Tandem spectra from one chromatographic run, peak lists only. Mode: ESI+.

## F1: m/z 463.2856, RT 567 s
[
120.989(81)
155.149(84)
158.966(93)
169.090(79)
257.245(69)
259.904(100)
292.918(93)
311.200(90)
387.234(72)
390.235(81)
394.226(88)
397.377(72)
460.293(86)
461.190(72)
]

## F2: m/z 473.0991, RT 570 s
[
116.054(15)
117.050(7)
172.116(37)
173.120(20)
247.246(9)
259.186(6)
270.980(8)
315.147(8)
362.221(6)
434.132(7)
443.237(7)
471.104(100)
471.335(10)
473.102(83)
]

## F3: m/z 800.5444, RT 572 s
[
124.112(7)
164.103(5)
275.173(5)
303.891(6)
354.066(5)
475.939(5)
606.509(5)
624.518(34)
625.529(15)
626.525(7)
666.512(8)
709.570(5)
797.522(5)
800.548(100)
]

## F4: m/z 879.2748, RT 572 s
[
116.052(5)
128.141(4)
172.116(17)
208.075(3)
268.024(2)
270.023(3)
286.036(2)
288.034(3)
471.105(100)
472.107(31)
473.104(64)
474.104(14)
475.102(7)
]

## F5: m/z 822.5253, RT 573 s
[
82.988(11)
160.984(11)
179.175(10)
226.959(10)
269.141(10)
333.947(11)
362.917(10)
472.123(14)
596.303(12)
721.704(10)
757.853(10)
804.525(15)
818.504(11)
822.534(100)
]

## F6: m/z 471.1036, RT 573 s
[
116.052(6)
128.150(2)
172.116(15)
173.123(3)
268.024(4)
286.034(4)
287.040(2)
395.161(2)
445.244(2)
467.538(3)
468.537(5)
469.295(7)
469.390(2)
471.105(100)
]

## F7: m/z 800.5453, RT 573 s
[
226.949(3)
241.149(2)
291.191(2)
339.312(3)
368.284(3)
516.311(3)
566.875(2)
624.516(28)
624.615(2)
625.521(14)
626.521(3)
717.434(2)
798.576(3)
800.548(100)
]

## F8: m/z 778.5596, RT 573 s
[
264.270(25)
265.256(12)
282.280(60)
283.285(14)
300.289(35)
313.275(10)
497.308(26)
521.311(24)
584.522(50)
585.524(16)
602.534(100)
603.536(31)
760.550(11)
778.558(91)
]

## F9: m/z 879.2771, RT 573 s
[
116.052(3)
172.116(16)
268.023(3)
270.024(2)
286.036(4)
288.039(3)
471.106(100)
472.106(21)
473.103(55)
474.106(13)
475.102(9)
]

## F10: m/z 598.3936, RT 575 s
[
141.163(10)
173.082(10)
226.951(14)
260.119(9)
312.296(8)
375.225(10)
377.221(12)
464.074(11)
507.289(9)
576.508(9)
588.417(10)
595.383(24)
596.381(37)
598.397(100)
]

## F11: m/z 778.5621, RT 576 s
[
264.268(16)
267.238(10)
282.278(44)
283.285(18)
300.289(29)
302.273(10)
566.511(11)
584.525(17)
585.523(11)
602.533(100)
603.537(58)
693.417(10)
760.562(10)
778.560(92)
]

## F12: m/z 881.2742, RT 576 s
[
129.982(6)
158.960(9)
172.117(22)
226.953(20)
270.975(8)
313.281(10)
430.908(6)
471.105(100)
472.107(41)
473.102(81)
474.104(28)
475.099(20)
555.226(7)
822.518(6)
]

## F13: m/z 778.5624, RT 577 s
[
252.267(5)
264.268(17)
265.250(8)
282.279(25)
300.288(12)
548.507(10)
566.514(9)
584.523(18)
585.523(7)
602.534(100)
603.536(35)
604.537(6)
760.556(5)
778.559(52)
]

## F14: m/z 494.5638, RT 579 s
[
158.966(10)
226.951(34)
270.314(11)
280.169(7)
288.929(8)
294.937(7)
356.912(10)
362.922(8)
373.222(8)
391.198(7)
455.127(8)
463.277(8)
492.544(16)
494.565(100)
]

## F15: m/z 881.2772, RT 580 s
[
172.117(16)
173.129(8)
256.926(8)
270.033(9)
270.974(7)
466.529(12)
471.104(100)
472.103(34)
473.103(51)
474.101(19)
475.100(16)
816.503(9)
877.487(7)
879.628(8)
]

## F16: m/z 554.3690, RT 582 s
[
226.958(6)
300.195(6)
325.164(7)
417.737(6)
495.188(7)
543.875(7)
544.382(12)
551.352(16)
551.625(6)
551.853(6)
551.909(12)
552.390(17)
552.538(7)
554.370(100)
]

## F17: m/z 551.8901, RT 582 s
[
133.087(45)
158.968(39)
177.115(43)
210.112(38)
232.131(41)
253.301(42)
262.251(100)
280.313(41)
301.223(44)
362.933(71)
417.242(39)
504.256(43)
543.379(42)
551.885(46)
]

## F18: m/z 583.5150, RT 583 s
[
134.014(7)
226.950(7)
271.077(7)
283.251(7)
290.279(7)
311.130(8)
417.237(7)
447.912(7)
461.745(8)
554.871(7)
562.517(9)
563.522(7)
581.368(9)
583.518(100)
]

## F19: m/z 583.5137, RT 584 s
[
175.960(7)
243.940(4)
289.178(3)
311.929(5)
362.925(4)
406.968(4)
448.942(3)
521.297(4)
532.876(4)
555.354(3)
567.354(4)
581.364(7)
581.775(3)
583.519(100)
]

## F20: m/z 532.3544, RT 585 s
[
133.082(9)
158.966(8)
244.161(12)
289.229(9)
378.898(8)
395.717(8)
397.158(9)
468.284(9)
529.397(11)
529.886(9)
530.338(8)
530.376(19)
530.751(8)
532.355(100)
]

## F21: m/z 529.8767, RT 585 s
[
133.087(60)
158.963(52)
327.053(55)
358.271(53)
375.201(53)
385.197(59)
409.258(52)
448.386(62)
521.363(79)
521.865(99)
527.350(79)
527.389(100)
527.452(64)
528.298(85)
]

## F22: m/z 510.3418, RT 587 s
[
133.090(9)
166.089(15)
197.023(10)
324.321(9)
382.220(10)
439.141(10)
473.099(10)
499.342(9)
507.326(19)
507.869(11)
508.325(11)
508.377(13)
508.576(67)
510.344(100)
]

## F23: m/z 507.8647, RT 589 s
[
210.118(82)
279.168(53)
338.386(51)
373.234(53)
377.203(50)
389.170(54)
471.086(50)
471.116(61)
472.776(56)
475.813(53)
497.412(53)
498.562(52)
499.357(100)
499.842(100)
]

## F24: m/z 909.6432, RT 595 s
[
226.948(24)
227.959(11)
266.998(11)
385.232(12)
409.254(11)
634.867(12)
742.953(11)
838.568(15)
839.485(14)
840.501(18)
841.498(12)
907.455(13)
907.588(16)
909.647(100)
]

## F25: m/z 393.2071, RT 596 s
[
132.986(7)
158.968(7)
226.946(7)
231.085(8)
232.130(8)
239.241(10)
266.146(10)
337.131(9)
372.215(7)
389.195(8)
391.130(11)
391.210(7)
391.284(13)
393.209(100)
]

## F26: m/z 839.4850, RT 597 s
[
226.954(29)
430.912(16)
498.910(14)
566.885(25)
583.248(21)
584.258(24)
611.462(20)
634.884(11)
702.855(18)
836.536(9)
836.611(9)
837.471(34)
837.573(14)
839.491(100)
]

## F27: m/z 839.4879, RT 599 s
[
226.952(30)
227.961(9)
265.256(8)
362.923(11)
373.237(9)
566.892(11)
583.251(22)
584.254(11)
611.461(26)
612.469(15)
702.860(16)
836.568(9)
837.490(27)
839.490(100)
]

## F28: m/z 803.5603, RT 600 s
[
185.041(4)
203.058(4)
226.949(3)
362.925(4)
497.306(19)
498.307(6)
547.322(5)
549.329(4)
569.328(4)
589.475(4)
680.445(4)
681.435(3)
789.520(4)
803.564(100)
]

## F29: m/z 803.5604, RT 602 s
[
226.953(4)
239.238(3)
313.279(4)
371.165(4)
497.310(23)
498.308(16)
499.301(4)
547.323(12)
548.327(3)
569.322(4)
721.435(9)
762.469(3)
789.512(4)
803.565(100)
]

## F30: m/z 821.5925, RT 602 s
[
158.016(8)
158.970(8)
265.965(7)
305.026(7)
339.290(13)
372.262(8)
418.856(8)
539.284(11)
592.494(8)
753.550(32)
817.514(8)
818.514(12)
819.506(11)
821.593(100)
]

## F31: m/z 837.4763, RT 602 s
[
158.966(45)
173.074(21)
226.953(48)
299.196(26)
313.281(33)
373.241(22)
482.331(25)
583.256(45)
611.466(61)
612.467(56)
612.565(22)
702.851(31)
835.550(48)
837.485(100)
]

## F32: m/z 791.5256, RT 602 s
[
158.964(7)
173.134(8)
226.952(12)
249.085(7)
277.220(8)
313.272(10)
359.329(8)
497.305(17)
498.299(10)
529.418(10)
535.281(11)
539.300(7)
689.459(7)
791.523(100)
]

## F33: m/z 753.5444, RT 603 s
[
158.961(6)
173.129(7)
175.148(7)
252.194(7)
257.293(7)
313.276(8)
314.281(8)
333.242(10)
415.269(8)
567.738(6)
589.486(14)
590.488(11)
750.508(8)
753.549(100)
]

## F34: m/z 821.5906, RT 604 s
[
227.144(9)
283.268(9)
313.270(15)
340.313(9)
371.219(10)
578.530(12)
591.487(10)
592.488(15)
753.547(32)
775.524(9)
817.523(20)
818.506(12)
819.508(14)
821.596(100)
]

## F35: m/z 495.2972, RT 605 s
[
90.976(2)
158.966(2)
226.953(7)
242.247(2)
243.298(2)
294.930(2)
296.270(3)
362.928(2)
455.126(2)
492.490(5)
492.550(4)
492.989(2)
493.315(3)
495.298(100)
]

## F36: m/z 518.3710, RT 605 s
[
122.116(26)
153.047(27)
217.023(29)
244.942(27)
249.066(37)
269.043(26)
305.127(41)
361.192(81)
473.312(98)
474.330(97)
475.320(43)
515.355(27)
515.419(100)
516.424(42)
]

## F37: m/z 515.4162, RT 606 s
[
210.109(7)
242.932(6)
291.194(7)
305.134(5)
345.248(5)
361.194(20)
362.196(5)
362.929(7)
473.113(10)
473.320(17)
474.324(9)
485.281(8)
513.371(9)
515.418(100)
]

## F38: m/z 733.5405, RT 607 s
[
174.934(8)
282.953(9)
330.238(8)
389.288(8)
413.277(8)
446.866(7)
459.214(8)
478.233(9)
505.556(7)
534.185(8)
665.442(11)
730.571(8)
731.593(9)
733.546(100)
]

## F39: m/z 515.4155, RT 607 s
[
122.094(4)
234.010(4)
243.942(5)
272.214(4)
291.189(9)
292.194(5)
329.222(4)
376.882(4)
417.257(4)
451.373(4)
471.115(4)
472.122(5)
473.327(5)
515.419(100)
]

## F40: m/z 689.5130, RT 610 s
[
204.094(5)
216.929(6)
226.955(15)
270.978(6)
301.137(5)
304.273(5)
420.886(6)
519.214(6)
620.441(5)
622.403(5)
686.537(5)
686.939(8)
687.389(8)
689.517(100)
]

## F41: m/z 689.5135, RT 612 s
[
135.001(6)
158.968(6)
216.929(6)
226.953(10)
272.257(7)
300.988(6)
420.907(10)
481.842(6)
620.553(6)
621.783(7)
625.404(6)
631.309(6)
642.510(6)
689.517(100)
]

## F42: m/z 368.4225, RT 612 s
[
120.986(12)
180.068(10)
188.989(11)
208.073(10)
272.165(11)
324.332(17)
351.304(9)
366.150(10)
366.189(8)
366.256(8)
368.424(100)
]

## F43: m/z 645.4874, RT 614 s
[
149.117(9)
265.968(9)
288.312(9)
304.970(8)
317.166(9)
317.198(9)
319.136(8)
342.309(8)
473.106(13)
603.944(10)
624.732(8)
642.414(13)
643.446(18)
645.488(100)
]

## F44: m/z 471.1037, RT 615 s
[
116.070(9)
128.148(10)
129.984(7)
172.115(42)
197.976(7)
226.954(8)
254.127(8)
265.957(8)
266.955(7)
351.196(9)
468.526(8)
469.286(18)
469.300(15)
471.106(100)
]

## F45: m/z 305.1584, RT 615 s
[
129.991(11)
147.088(11)
212.237(9)
232.979(9)
303.125(8)
303.195(5)
305.157(100)
]

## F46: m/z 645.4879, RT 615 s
[
158.960(5)
172.118(5)
191.180(5)
291.242(5)
333.274(7)
429.245(5)
442.871(5)
447.926(5)
466.304(6)
602.502(5)
643.348(6)
643.397(9)
643.920(6)
645.491(100)
]

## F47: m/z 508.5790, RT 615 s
[
158.965(12)
172.114(12)
261.136(11)
276.118(12)
358.278(10)
371.207(10)
375.925(12)
398.233(11)
441.314(12)
459.217(10)
471.097(12)
471.357(11)
506.683(11)
508.578(100)
]

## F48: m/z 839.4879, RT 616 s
[
140.116(9)
158.961(13)
226.952(58)
270.982(11)
295.953(8)
301.210(10)
341.066(10)
352.921(10)
498.900(11)
555.221(9)
583.245(28)
584.229(9)
585.278(13)
839.495(100)
]

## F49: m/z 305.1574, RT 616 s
[
145.109(6)
218.867(5)
238.079(6)
273.707(7)
303.118(9)
305.157(100)
]

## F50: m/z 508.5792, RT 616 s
[
158.971(9)
160.041(10)
220.870(8)
231.119(8)
302.159(8)
302.969(8)
311.263(9)
427.298(9)
471.113(13)
472.105(8)
473.507(9)
474.299(9)
505.346(8)
508.581(100)
]

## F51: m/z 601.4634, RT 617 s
[
150.125(8)
158.965(8)
197.979(8)
226.965(8)
291.191(9)
362.930(8)
388.166(9)
417.302(9)
419.255(9)
538.349(9)
598.412(10)
599.334(9)
599.398(9)
601.463(100)
]

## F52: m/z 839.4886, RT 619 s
[
203.061(7)
226.952(19)
294.939(9)
430.913(8)
555.213(7)
566.884(10)
583.253(27)
634.880(11)
702.855(12)
771.481(9)
836.536(7)
837.499(10)
837.576(9)
839.490(100)
]

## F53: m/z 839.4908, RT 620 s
[
158.963(15)
226.950(50)
270.976(11)
362.925(10)
430.907(14)
566.895(27)
583.247(29)
584.250(13)
585.244(10)
617.500(10)
704.863(11)
770.863(10)
837.579(15)
839.491(100)
]

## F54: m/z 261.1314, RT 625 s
[
107.964(2)
156.178(2)
175.039(3)
176.038(3)
178.050(2)
190.168(2)
207.151(3)
257.295(2)
258.109(3)
259.086(3)
259.112(4)
259.140(3)
259.277(4)
261.132(100)
]

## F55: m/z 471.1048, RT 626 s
[
116.053(16)
158.969(11)
168.898(12)
172.115(28)
174.106(10)
265.963(8)
395.160(13)
427.289(9)
429.284(9)
435.265(8)
469.228(8)
469.288(29)
469.385(55)
471.103(100)
]

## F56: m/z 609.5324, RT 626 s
[
158.965(15)
173.151(13)
226.952(21)
252.875(10)
253.239(13)
272.190(10)
283.266(10)
336.931(10)
359.263(11)
406.953(13)
447.907(12)
591.354(11)
606.416(10)
609.531(100)
]

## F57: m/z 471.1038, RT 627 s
[
172.116(22)
173.121(4)
174.108(5)
200.948(10)
226.950(6)
265.959(11)
349.244(4)
427.285(6)
428.283(4)
468.543(7)
469.257(5)
469.293(10)
469.382(55)
471.104(100)
]

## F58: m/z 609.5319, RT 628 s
[
122.092(9)
150.122(8)
243.182(10)
305.237(11)
308.314(9)
311.297(9)
377.213(9)
409.297(9)
441.309(9)
561.840(9)
606.506(9)
607.416(11)
607.894(12)
609.530(100)
]

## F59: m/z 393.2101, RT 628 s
[
128.953(6)
132.076(7)
149.024(6)
158.962(7)
222.145(7)
226.954(5)
326.031(5)
375.816(8)
391.137(6)
391.187(6)
391.265(6)
391.320(5)
393.207(100)
]

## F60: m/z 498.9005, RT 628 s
[
133.100(10)
138.060(11)
158.966(16)
226.155(11)
226.950(100)
227.958(11)
311.090(11)
362.927(18)
433.176(10)
441.330(10)
455.306(13)
457.135(11)
463.802(16)
496.564(15)
]

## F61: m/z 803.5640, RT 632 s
[
221.009(8)
226.950(27)
243.095(8)
365.277(7)
466.566(10)
497.318(7)
508.572(8)
519.290(12)
525.347(12)
567.897(8)
599.862(8)
719.864(8)
800.494(7)
803.561(100)
]

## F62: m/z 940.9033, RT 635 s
[
158.967(7)
226.954(29)
243.947(7)
362.931(8)
431.939(7)
442.316(6)
522.594(100)
522.716(7)
523.600(41)
524.599(10)
527.357(7)
626.232(7)
773.930(7)
803.561(8)
]

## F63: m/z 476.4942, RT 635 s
[
134.998(25)
158.967(36)
161.021(33)
177.108(26)
242.292(32)
270.978(29)
280.274(68)
281.274(27)
341.325(34)
439.309(30)
473.092(51)
473.337(46)
474.430(29)
476.494(100)
]

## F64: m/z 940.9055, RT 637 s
[
133.061(5)
226.955(12)
437.186(6)
441.286(6)
460.906(5)
498.898(9)
522.331(6)
522.595(100)
523.599(30)
524.605(12)
566.891(8)
667.913(5)
803.556(7)
804.564(6)
]

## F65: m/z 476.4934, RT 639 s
[
172.119(39)
181.038(22)
243.933(21)
268.973(23)
270.972(24)
280.273(27)
337.152(24)
360.943(21)
363.753(22)
397.017(25)
473.338(35)
474.305(23)
474.453(26)
476.494(100)
]

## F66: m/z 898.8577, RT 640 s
[
226.948(24)
266.977(7)
282.895(9)
292.087(7)
378.907(8)
422.257(7)
441.292(10)
480.547(100)
481.549(29)
482.534(10)
493.884(7)
575.263(7)
586.445(8)
653.491(7)
]

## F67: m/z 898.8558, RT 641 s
[
226.950(17)
320.860(9)
352.889(9)
404.316(9)
430.918(16)
441.307(13)
442.279(9)
480.549(100)
481.556(42)
482.560(16)
566.882(13)
575.265(10)
603.355(9)
661.294(12)
]

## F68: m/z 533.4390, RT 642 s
[
105.075(12)
226.953(40)
265.223(16)
320.320(13)
330.935(12)
396.919(11)
399.365(10)
453.788(12)
497.805(10)
530.519(10)
531.244(11)
531.346(35)
531.386(11)
533.439(100)
]

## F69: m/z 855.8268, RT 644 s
[
135.006(2)
226.949(4)
315.154(4)
441.297(100)
442.302(24)
443.306(4)
]

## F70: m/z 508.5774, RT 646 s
[
157.178(4)
226.108(5)
226.950(5)
254.287(4)
270.315(8)
400.875(6)
441.295(32)
442.301(6)
443.313(8)
471.107(7)
504.270(5)
506.309(5)
506.546(6)
508.580(100)
]

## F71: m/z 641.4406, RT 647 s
[
187.071(13)
201.955(11)
255.232(13)
283.263(22)
284.259(19)
369.287(12)
394.958(11)
441.304(16)
457.145(11)
471.101(23)
611.410(12)
639.407(100)
639.529(15)
641.446(46)
]

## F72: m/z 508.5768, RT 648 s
[
171.058(4)
226.947(3)
271.334(4)
284.332(6)
306.900(5)
311.290(4)
439.160(6)
441.299(22)
442.296(8)
442.348(7)
471.108(4)
506.318(6)
506.331(6)
508.581(100)
]

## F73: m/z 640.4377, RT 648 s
[
158.965(12)
214.150(7)
218.921(7)
226.946(7)
272.699(8)
283.303(7)
370.872(9)
430.915(7)
447.925(7)
570.342(9)
605.337(8)
637.386(9)
638.722(7)
640.444(100)
]

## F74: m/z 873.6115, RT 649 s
[
135.139(10)
226.953(23)
315.168(12)
441.298(48)
442.301(30)
453.287(13)
455.315(100)
456.321(40)
457.278(17)
457.316(20)
515.228(10)
613.482(16)
839.507(13)
855.465(12)
]

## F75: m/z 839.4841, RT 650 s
[
226.952(22)
243.939(7)
270.985(10)
362.931(15)
430.912(9)
441.300(6)
555.210(10)
566.894(9)
583.251(17)
584.256(8)
585.266(7)
617.499(8)
702.865(9)
839.493(100)
]

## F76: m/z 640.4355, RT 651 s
[
171.022(12)
173.149(11)
217.110(12)
226.956(13)
255.237(17)
283.262(53)
435.243(11)
436.850(12)
569.484(12)
637.389(26)
637.922(15)
638.431(18)
638.503(19)
640.438(100)
]

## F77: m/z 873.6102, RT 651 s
[
217.119(9)
226.953(31)
362.928(14)
430.918(10)
438.520(8)
441.299(81)
442.303(20)
443.321(9)
455.314(100)
456.321(19)
457.277(9)
457.328(8)
469.925(11)
732.880(8)
]

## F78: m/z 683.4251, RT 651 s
[
123.082(8)
226.951(14)
262.114(11)
411.955(8)
428.310(8)
506.737(9)
557.277(8)
637.367(12)
647.412(9)
649.281(8)
664.988(9)
680.894(14)
680.982(8)
683.435(100)
]

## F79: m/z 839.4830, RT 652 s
[
158.964(4)
226.951(11)
362.923(5)
430.912(7)
441.294(5)
498.910(6)
566.894(7)
583.255(25)
585.269(5)
617.512(6)
634.880(7)
702.862(12)
770.851(9)
839.494(100)
]

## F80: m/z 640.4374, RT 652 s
[
226.950(15)
227.962(9)
228.963(9)
255.228(17)
265.957(9)
270.977(9)
283.262(18)
312.288(9)
431.361(10)
569.208(9)
569.317(11)
586.322(8)
638.520(11)
640.440(100)
]

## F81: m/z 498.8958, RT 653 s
[
158.965(25)
175.018(9)
226.952(100)
362.929(29)
395.168(7)
441.301(7)
455.315(47)
456.315(20)
457.124(6)
457.331(6)
495.569(14)
496.268(6)
496.331(8)
497.275(9)
]

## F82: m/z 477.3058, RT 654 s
[
149.023(48)
171.021(48)
274.212(50)
293.176(54)
337.166(54)
400.163(54)
438.297(50)
441.255(49)
460.496(50)
474.105(75)
474.297(53)
474.817(51)
475.092(100)
477.302(51)
]

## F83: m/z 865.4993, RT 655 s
[
216.931(13)
221.250(10)
226.950(14)
436.902(9)
441.298(20)
442.295(39)
502.940(9)
583.250(16)
584.253(17)
609.269(13)
616.385(10)
634.866(8)
660.824(10)
865.507(100)
]

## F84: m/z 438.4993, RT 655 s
[
188.929(6)
214.248(5)
229.068(6)
240.267(6)
281.087(8)
305.170(7)
315.157(13)
371.154(15)
372.171(6)
378.194(6)
381.207(6)
438.503(100)
]

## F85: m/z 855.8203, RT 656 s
[
158.970(6)
226.951(18)
243.938(7)
294.160(5)
390.881(6)
427.284(12)
438.508(14)
441.298(100)
441.371(5)
442.299(28)
443.296(9)
508.223(5)
583.880(5)
788.679(5)
]

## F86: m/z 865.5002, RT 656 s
[
216.953(11)
226.953(30)
297.294(13)
323.091(11)
329.029(12)
442.303(15)
443.319(17)
566.872(14)
580.845(11)
583.249(37)
583.875(10)
609.272(13)
610.287(10)
865.504(100)
]

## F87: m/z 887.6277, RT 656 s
[
200.959(5)
226.946(7)
253.064(5)
299.724(6)
329.179(8)
455.312(100)
456.316(37)
457.314(15)
469.292(6)
470.288(7)
609.282(6)
610.273(7)
884.575(5)
885.579(7)
]

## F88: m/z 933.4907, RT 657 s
[
149.130(33)
226.951(50)
307.970(33)
311.289(33)
522.596(40)
610.255(35)
659.358(43)
681.348(50)
765.541(33)
865.516(100)
866.512(33)
867.498(33)
929.680(33)
933.491(55)
]

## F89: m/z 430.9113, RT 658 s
[
127.150(9)
149.025(12)
158.964(16)
167.029(8)
169.005(8)
214.117(8)
219.177(9)
226.952(100)
227.955(16)
287.146(8)
415.248(9)
429.166(13)
429.316(35)
429.379(8)
]

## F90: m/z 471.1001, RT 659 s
[
116.052(10)
172.116(14)
188.113(8)
197.983(6)
213.184(6)
226.951(7)
265.959(10)
286.032(6)
287.046(6)
337.148(10)
468.300(8)
469.291(14)
469.390(9)
471.105(100)
]

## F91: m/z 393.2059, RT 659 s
[
90.978(6)
175.953(5)
176.973(5)
197.208(12)
204.096(5)
209.114(6)
226.949(7)
325.008(6)
337.207(8)
390.213(5)
390.374(6)
391.210(8)
393.208(100)
]

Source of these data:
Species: Cyanobacteria
MS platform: maXis
Preparation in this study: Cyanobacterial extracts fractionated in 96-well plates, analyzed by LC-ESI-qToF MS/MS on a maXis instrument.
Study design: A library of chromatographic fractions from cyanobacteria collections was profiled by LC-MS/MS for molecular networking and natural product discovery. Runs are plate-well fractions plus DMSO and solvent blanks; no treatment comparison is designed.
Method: LC-ESI-qToF MS/MS, maXis
Title: Cyanobacteria
